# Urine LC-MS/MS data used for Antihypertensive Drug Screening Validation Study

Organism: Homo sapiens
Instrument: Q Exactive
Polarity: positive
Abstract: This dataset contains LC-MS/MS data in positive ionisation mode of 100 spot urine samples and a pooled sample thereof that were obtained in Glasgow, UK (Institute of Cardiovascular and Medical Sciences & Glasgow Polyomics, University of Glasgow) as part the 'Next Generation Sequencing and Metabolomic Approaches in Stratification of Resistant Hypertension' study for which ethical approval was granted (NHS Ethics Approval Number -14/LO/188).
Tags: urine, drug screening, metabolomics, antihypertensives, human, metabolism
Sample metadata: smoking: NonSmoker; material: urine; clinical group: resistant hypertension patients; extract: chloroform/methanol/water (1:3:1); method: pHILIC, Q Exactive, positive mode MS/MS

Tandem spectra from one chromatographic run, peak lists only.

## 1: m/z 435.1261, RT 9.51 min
{"mz": [259.0954, 435.1296, 214.0541, 355.1178, 417.1143, 154.0318, 337.1083, 110.0597, 119.0104, 109.0527, 108.0443, 301.1074, 259.1237, 181.0712, 309.1082, 421.9960, 111.0132, 206.9815, 359.1572, 111.0676], "intensity": [100, 54, 25, 17, 12, 12, 9, 8, 7, 5, 3, 2, 2, 2, 2, 2, 1, 1, 1, 1]}

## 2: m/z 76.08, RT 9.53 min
{"mz": [58.0655, 59.0731], "intensity": [100, 65]}

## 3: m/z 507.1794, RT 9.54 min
{"mz": [140.0162, 182.0266, 96.0444, 271.0732, 166.0324, 208.0411, 225.0692, 254.0479, 112.0217, 149.0057, 121.0104, 68.0497, 85.0107], "intensity": [100, 34, 34, 28, 16, 15, 12, 10, 8, 5, 4, 2, 1]}

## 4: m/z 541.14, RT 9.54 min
{"mz": [140.0161, 96.0443, 182.0267, 271.0731, 208.0440, 166.0323, 254.0476, 225.0693, 112.0217, 149.0056, 121.0104, 68.0497], "intensity": [100, 35, 32, 30, 15, 14, 12, 10, 8, 6, 5, 1]}

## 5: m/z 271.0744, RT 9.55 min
{"mz": [140.0162, 96.0444, 182.0268, 208.0415, 166.0323, 112.0218, 149.0057, 121.0104, 225.0699, 271.0737, 254.0474, 68.0496, 85.0107, 82.0286], "intensity": [100, 38, 37, 18, 11, 9, 6, 4, 3, 3, 3, 2, 2, 1]}

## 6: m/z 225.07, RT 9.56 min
{"mz": [166.0322, 208.0412, 140.0161, 149.0056, 121.0103, 96.0443, 133.0524, 112.0218, 167.0148, 138.0371, 122.0600, 148.0220, 190.0338, 89.0596, 165.0265, 184.0564, 152.0997, 90.0637, 134.8804, 74.9796, 220.9820], "intensity": [100, 90, 62, 39, 36, 35, 10, 10, 7, 7, 4, 3, 3, 3, 2, 2, 2, 2, 2, 2, 2]}

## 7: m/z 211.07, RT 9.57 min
{"mz": [211.0683, 98.9839, 194.0419, 105.0335, 59.0494, 127.0058], "intensity": [100, 34, 12, 8, 8, 5]}

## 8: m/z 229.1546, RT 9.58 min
{"mz": [229.1533, 70.0651, 142.0866, 58.0653, 96.0810, 60.0812, 114.0556, 114.0911, 124.0749, 140.0163, 68.0497, 59.0730, 98.0601, 55.0179], "intensity": [100, 69, 28, 10, 7, 5, 3, 3, 2, 2, 2, 1, 1, 1]}

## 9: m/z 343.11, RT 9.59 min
{"mz": [132.0450, 104.0491, 150.0551, 53.0389], "intensity": [100, 21, 11, 3]}

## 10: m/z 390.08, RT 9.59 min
{"mz": [214.0543, 154.0321, 110.0598, 109.0526, 139.0081, 108.0438, 196.0441, 111.0143, 155.0399, 140.0163, 93.0572, 85.0286, 126.0380, 111.0431, 156.2056, 80.0498, 79.0705], "intensity": [100, 51, 44, 22, 19, 11, 10, 7, 6, 6, 3, 3, 2, 2, 2, 2, 1]}

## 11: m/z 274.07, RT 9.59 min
{"mz": [143.0162, 142.0123, 96.0443, 185.0258, 97.0474, 211.0409, 184.0221, 141.0199, 140.0163, 169.0310, 152.0054, 168.0287, 114.0172, 183.0305, 115.0203, 257.0471, 124.0094, 256.2010, 123.0069, 98.0961, 138.0278], "intensity": [100, 94, 53, 51, 40, 36, 30, 25, 15, 14, 6, 5, 5, 4, 4, 3, 3, 3, 3, 3, 2]}

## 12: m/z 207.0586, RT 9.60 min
{"mz": [132.0680, 207.0576, 165.0485, 131.0603, 174.0791, 80.0491, 124.0211, 164.0401, 104.0500, 132.1026, 133.0524, 105.0570, 166.0325, 148.0220], "intensity": [100, 59, 14, 11, 10, 9, 5, 3, 3, 3, 3, 2, 2, 2]}

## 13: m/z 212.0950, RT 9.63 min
{"mz": [212.0959, 58.0653, 123.0109, 72.0806, 90.0915, 168.0680, 88.0753, 70.0649, 53.0023, 59.0494, 141.0210, 171.1135], "intensity": [100, 17, 13, 12, 8, 4, 4, 2, 2, 2, 1, 1]}

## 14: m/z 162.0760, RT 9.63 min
{"mz": [126.0553, 144.0651, 98.0601, 55.0179, 86.0599, 116.0711, 116.1067, 70.0288, 62.0601, 73.0283, 70.0649, 98.0961, 101.0232, 84.0444, 55.0547, 162.0766, 60.0448, 116.0533, 56.0498, 152.8658, 84.0590], "intensity": [100, 52, 35, 17, 15, 14, 11, 11, 9, 5, 5, 5, 5, 5, 4, 3, 3, 3, 3, 2, 2]}

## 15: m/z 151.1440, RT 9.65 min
{"mz": [76.0759, 58.0656, 59.0731], "intensity": [100, 30, 25]}

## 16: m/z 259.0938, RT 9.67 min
{"mz": [254.1364, 259.0957, 255.1432, 204.1219, 144.1013, 191.1062, 202.1175, 76.0754, 254.0508, 212.0965, 219.1019, 182.0265, 225.0694, 207.0578, 256.1432, 189.0882, 172.0597, 237.1128, 130.0502, 229.1531, 205.1269, 128.0451, 181.0709, 151.1434], "intensity": [100, 18, 16, 12, 6, 5, 5, 4, 3, 3, 3, 2, 2, 2, 2, 2, 2, 2, 2, 1, 1, 1, 1, 1]}

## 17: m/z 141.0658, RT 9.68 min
{"mz": [81.0447, 123.0547, 95.0601, 141.0652, 97.0756, 68.0498, 99.0549, 54.0342, 72.0804, 70.0649, 112.0870], "intensity": [100, 84, 45, 17, 6, 5, 3, 3, 3, 3, 1]}

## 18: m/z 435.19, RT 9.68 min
{"mz": [259.0957, 181.0711, 157.0722, 214.0545, 199.0833, 124.0500, 154.0324, 110.0598, 142.0608, 138.0662, 417.1133, 69.0449, 109.0515], "intensity": [100, 33, 11, 10, 9, 4, 4, 3, 3, 2, 2, 1, 1]}

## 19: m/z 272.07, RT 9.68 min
{"mz": [141.0197, 140.0160, 183.0302, 96.0441, 209.0466, 97.0474, 182.0264, 167.0353, 112.0216, 150.0091, 113.0253, 255.0494, 166.0322, 208.0412, 226.0724, 122.0142, 68.0496, 121.0100, 85.0107, 82.0286, 149.0056, 134.0551, 69.0530], "intensity": [100, 93, 53, 44, 32, 31, 23, 15, 10, 7, 6, 6, 6, 5, 5, 4, 4, 4, 2, 1, 1, 1, 1]}

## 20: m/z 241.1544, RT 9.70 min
{"mz": [241.1532, 58.0653, 84.0804, 196.0963, 70.0651, 128.1070, 98.0960, 224.0896, 182.0759, 125.1077, 171.1135, 72.0804, 168.1010, 144.1013, 81.0336, 152.1068, 64.9874, 136.0875], "intensity": [100, 32, 14, 7, 7, 3, 2, 1, 1, 1, 1, 1, 1, 1, 1, 1, 1, 1]}

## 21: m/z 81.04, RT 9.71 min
{"mz": [54.0343, 53.9978, 57.9243], "intensity": [100, 42, 2]}

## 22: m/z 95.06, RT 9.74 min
{"mz": [53.9978, 54.0343, 95.0601, 68.0496, 67.0289, 61.0587, 65.9374], "intensity": [100, 56, 46, 6, 2, 2, 2]}

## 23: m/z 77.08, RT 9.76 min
{"mz": [59.0689, 60.0767, 77.0789, 58.0655], "intensity": [100, 68, 32, 2]}

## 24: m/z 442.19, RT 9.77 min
{"mz": [215.0857, 231.1163, 216.0947, 248.1420, 191.0862, 115.0542, 153.0704, 202.0795, 228.0942, 203.0859, 229.1006, 178.0767, 103.0536, 130.0502, 233.8807, 152.0623, 179.1044, 56.0522], "intensity": [100, 49, 31, 29, 19, 8, 7, 7, 6, 5, 3, 2, 2, 1, 1, 1, 1, 1]}

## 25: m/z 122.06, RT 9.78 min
{"mz": [58.0656, 61.0109, 79.0212, 53.0027, 62.9900, 91.0807, 108.8951, 53.0752], "intensity": [100, 12, 11, 4, 3, 2, 1, 1]}

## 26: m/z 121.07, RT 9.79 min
{"mz": [59.0689, 121.0686, 58.0657, 59.0625, 104.0662, 80.0491, 103.0586, 104.0490, 60.0448], "intensity": [100, 57, 35, 13, 10, 3, 3, 2, 1]}

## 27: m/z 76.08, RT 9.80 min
{"mz": [58.0655, 59.0730], "intensity": [100, 61]}

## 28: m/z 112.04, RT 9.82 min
{"mz": [95.0601, 112.0398, 95.0364, 68.0498, 97.0756, 57.0451, 54.0342], "intensity": [100, 51, 35, 4, 4, 4, 2]}

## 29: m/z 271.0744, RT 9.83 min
{"mz": [140.0162, 182.0267, 96.0443, 208.0414, 166.0323, 112.0217, 149.0056, 121.0104, 225.0686, 271.0737, 254.0480, 82.0286, 68.0496], "intensity": [100, 38, 34, 19, 12, 9, 5, 4, 3, 2, 2, 2, 1]}

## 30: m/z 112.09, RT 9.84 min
{"mz": [95.0601, 95.0364, 68.0499, 97.0758, 57.0452, 67.0414, 54.0342, 112.0870], "intensity": [100, 46, 5, 4, 4, 3, 1, 1]}

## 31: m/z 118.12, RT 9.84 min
{"mz": [58.0655, 59.0730], "intensity": [100, 55]}

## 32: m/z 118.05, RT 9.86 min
{"mz": [58.0652, 59.0732], "intensity": [100, 69]}

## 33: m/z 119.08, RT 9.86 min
{"mz": [59.0687, 58.0656, 60.0767, 59.0730, 60.0700], "intensity": [100, 66, 55, 35, 8]}

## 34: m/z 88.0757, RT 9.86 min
{"mz": [88.0754, 70.0650, 53.0389, 71.0492, 53.0027, 58.0651], "intensity": [100, 62, 2, 2, 2, 2]}

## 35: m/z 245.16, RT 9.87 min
{"mz": [245.1601, 70.0650, 71.0606, 158.0812, 116.0710, 175.1077, 71.0492, 115.0870, 157.0982, 214.1201, 72.0810, 74.0239, 158.1285, 114.0911, 127.0873, 203.1491, 172.1072, 112.0758, 187.0311, 60.0443, 187.9809, 227.1398, 56.0498, 57.0451, 60.0373], "intensity": [100, 71, 40, 29, 21, 17, 15, 14, 13, 12, 6, 5, 5, 5, 4, 4, 4, 4, 3, 3, 3, 3, 2, 2, 2]}

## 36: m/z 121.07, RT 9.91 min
{"mz": [61.0398, 59.0688, 121.0685, 58.0656, 104.0660, 103.0584], "intensity": [100, 61, 35, 22, 7, 4]}

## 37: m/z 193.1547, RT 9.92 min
{"mz": [118.0859, 74.0965, 58.0652, 59.0495, 59.0731, 120.0652, 76.0754], "intensity": [100, 25, 21, 15, 11, 9, 6]}

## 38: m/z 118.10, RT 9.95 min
{"mz": [58.0653, 59.0732, 72.0811], "intensity": [100, 66, 2]}

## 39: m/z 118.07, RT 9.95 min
{"mz": [58.0653, 59.0732, 72.0805], "intensity": [100, 60, 2]}

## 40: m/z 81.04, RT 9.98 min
{"mz": [54.0344, 53.9978], "intensity": [100, 33]}
